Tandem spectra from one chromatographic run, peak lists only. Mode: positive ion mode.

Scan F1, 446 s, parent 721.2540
mz | int %
305.115 | 100
337.140 | 29
277.119 | 28
383.131 | 25
347.128 | 25
295.130 | 23
278.124 | 20
401.141 | 18
365.136 | 16
235.110 | 16

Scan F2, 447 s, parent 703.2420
mz | int %
277.123 | 100
273.123 | 95
287.144 | 90
271.110 | 78
249.122 | 76
235.107 | 68
315.138 | 64
263.105 | 60
339.137 | 59
261.116 | 55

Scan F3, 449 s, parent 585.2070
mz | int %
357.145 | 100
211.074 | 94
343.134 | 83
539.206 | 80
315.136 | 72
567.200 | 69
375.157 | 68
105.032 | 57
329.150 | 52
403.150 | 52

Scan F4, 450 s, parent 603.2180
mz | int %
343.132 | 100
287.141 | 98
273.126 | 83
315.141 | 79
315.126 | 77
287.105 | 65
301.119 | 64
357.152 | 62
261.124 | 60
316.144 | 53

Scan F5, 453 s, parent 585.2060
mz | int %
343.131 | 100
211.072 | 100
357.146 | 92
375.155 | 75
403.151 | 72
105.032 | 63
329.150 | 60
315.137 | 56
341.141 | 53
567.191 | 47

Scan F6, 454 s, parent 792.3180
mz | int %
323.125 | 100
295.131 | 36
281.114 | 28
277.121 | 27
369.131 | 22
305.117 | 16
355.152 | 15
324.129 | 15
249.125 | 14
253.118 | 12

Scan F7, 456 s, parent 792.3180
mz | int %
401.158 | 100
499.196 | 81
355.151 | 78
471.200 | 57
383.146 | 57
323.127 | 48
443.170 | 44
369.133 | 36
513.209 | 31
439.172 | 28

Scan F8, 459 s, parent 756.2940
mz | int %
756.289 | 100
493.149 | 58
619.219 | 41
465.153 | 25
511.159 | 18
494.153 | 16
461.119 | 14
697.251 | 13
620.219 | 12
515.192 | 11

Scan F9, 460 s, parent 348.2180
mz | int %
171.136 | 100
172.139 | 14
116.068 | 14
185.130 | 6
171.114 | 5
149.129 | 4
143.086 | 4
259.201 | 3
105.053 | 3
159.108 | 3

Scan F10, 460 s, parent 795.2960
mz | int %
433.127 | 100
465.153 | 45
387.120 | 44
451.137 | 38
405.130 | 37
305.115 | 36
415.117 | 34
479.134 | 33
277.119 | 33
461.121 | 32

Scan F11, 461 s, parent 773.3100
mz | int %
277.118 | 100
305.115 | 91
249.124 | 82
433.130 | 69
295.129 | 66
387.122 | 56
263.104 | 49
345.107 | 45
341.117 | 45
415.118 | 43

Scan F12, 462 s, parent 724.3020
mz | int %
724.300 | 100
587.228 | 10
588.232 | 2
551.228 | 1
569.217 | 1

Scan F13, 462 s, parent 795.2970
mz | int %
493.149 | 100
511.159 | 78
777.279 | 56
479.133 | 29
693.220 | 26
465.153 | 20
461.122 | 18
778.281 | 16
494.152 | 15
553.171 | 14

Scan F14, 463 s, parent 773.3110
mz | int %
465.153 | 100
493.149 | 84
479.133 | 82
461.122 | 81
433.127 | 79
511.160 | 56
451.138 | 29
475.138 | 21
529.169 | 21
571.182 | 19

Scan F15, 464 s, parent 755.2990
mz | int %
433.127 | 100
465.152 | 69
277.119 | 50
305.115 | 44
405.130 | 23
387.120 | 22
249.126 | 20
337.141 | 18
415.117 | 17
341.114 | 17

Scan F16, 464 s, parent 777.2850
mz | int %
277.119 | 100
305.114 | 81
249.124 | 68
341.113 | 47
433.125 | 47
235.108 | 39
301.118 | 38
259.109 | 36
317.112 | 36
313.119 | 35

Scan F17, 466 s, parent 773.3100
mz | int %
755.294 | 100
773.305 | 98
756.297 | 40
757.299 | 5
511.159 | 2

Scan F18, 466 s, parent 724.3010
mz | int %
587.228 | 100
588.232 | 31
509.216 | 22
569.217 | 13
465.189 | 5
724.297 | 4
533.216 | 4
510.219 | 3
570.220 | 2
589.233 | 2

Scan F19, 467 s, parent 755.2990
mz | int %
465.153 | 100
433.127 | 74
461.123 | 52
493.148 | 41
479.132 | 26
466.155 | 17
511.160 | 16
305.114 | 15
383.146 | 13
481.185 | 12

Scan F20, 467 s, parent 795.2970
mz | int %
433.127 | 100
465.151 | 50
387.120 | 39
305.115 | 38
405.132 | 36
415.114 | 36
277.119 | 33
451.140 | 32
461.121 | 30
479.135 | 25

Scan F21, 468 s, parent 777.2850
mz | int %
277.118 | 100
433.122 | 66
305.114 | 63
341.114 | 41
249.126 | 40
299.102 | 35
263.099 | 33
309.151 | 32
405.130 | 31
287.103 | 29

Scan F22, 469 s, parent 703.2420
mz | int %
703.243 | 100
643.219 | 52
661.230 | 39
644.222 | 13
662.233 | 9
547.196 | 8
583.197 | 5
601.207 | 5
625.207 | 3
487.174 | 2

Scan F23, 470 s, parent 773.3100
mz | int %
493.149 | 100
755.294 | 82
511.159 | 77
571.181 | 32
479.132 | 27
553.171 | 21
465.154 | 21
756.296 | 21
461.120 | 18
494.152 | 17

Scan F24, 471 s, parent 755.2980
mz | int %
277.121 | 100
259.110 | 90
265.121 | 65
305.117 | 61
263.108 | 58
281.117 | 55
249.127 | 52
235.107 | 49
313.119 | 47
323.126 | 45

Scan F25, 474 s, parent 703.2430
mz | int %
401.136 | 100
461.160 | 83
373.142 | 80
383.126 | 66
415.151 | 52
337.142 | 50
305.115 | 46
359.126 | 41
391.154 | 40
345.147 | 40

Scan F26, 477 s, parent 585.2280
mz | int %
305.115 | 100
337.141 | 72
425.158 | 46
365.138 | 44
257.080 | 36
347.126 | 29
333.110 | 26
397.163 | 23
306.118 | 17
383.146 | 16

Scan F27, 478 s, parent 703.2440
mz | int %
305.115 | 100
327.135 | 82
345.145 | 73
291.094 | 68
347.126 | 59
645.255 | 57
277.118 | 56
331.128 | 56
346.151 | 56
373.149 | 47

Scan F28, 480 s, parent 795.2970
mz | int %
493.148 | 100
795.291 | 54
465.154 | 53
511.158 | 42
433.126 | 39
461.123 | 35
451.139 | 33
337.141 | 27
447.144 | 21
405.132 | 20

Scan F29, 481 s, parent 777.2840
mz | int %
433.122 | 100
277.118 | 91
323.124 | 62
305.116 | 59
337.137 | 58
359.124 | 55
387.120 | 49
319.132 | 48
317.114 | 48
263.103 | 43

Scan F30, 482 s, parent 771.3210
mz | int %
277.119 | 100
305.112 | 75
263.102 | 60
249.124 | 58
253.122 | 51
323.127 | 46
281.117 | 46
337.142 | 46
295.132 | 39
359.127 | 37

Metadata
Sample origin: Swietenia macrophylla
Mass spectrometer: Xevo G2-S QTof
Preparation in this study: Leaves extracted with dichloromethane by ultrasound, cleaned on a C18 SPE cartridge, run on a BEH C18 column with a water/acetonitrile 0.1% formic acid gradient, Xevo G2-S QTof, ESI positive, DDA Top5.
Extract: dichloromethane extract, C18 SPE cleaned
Material: leaves
Method: UPLC Xevo G2-S QTof, ESI positive, DDA, BEH C18
Data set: Propagating annotations of molecular networks using isolated standard: The case study of the Swietenia macrophylla
MassIVE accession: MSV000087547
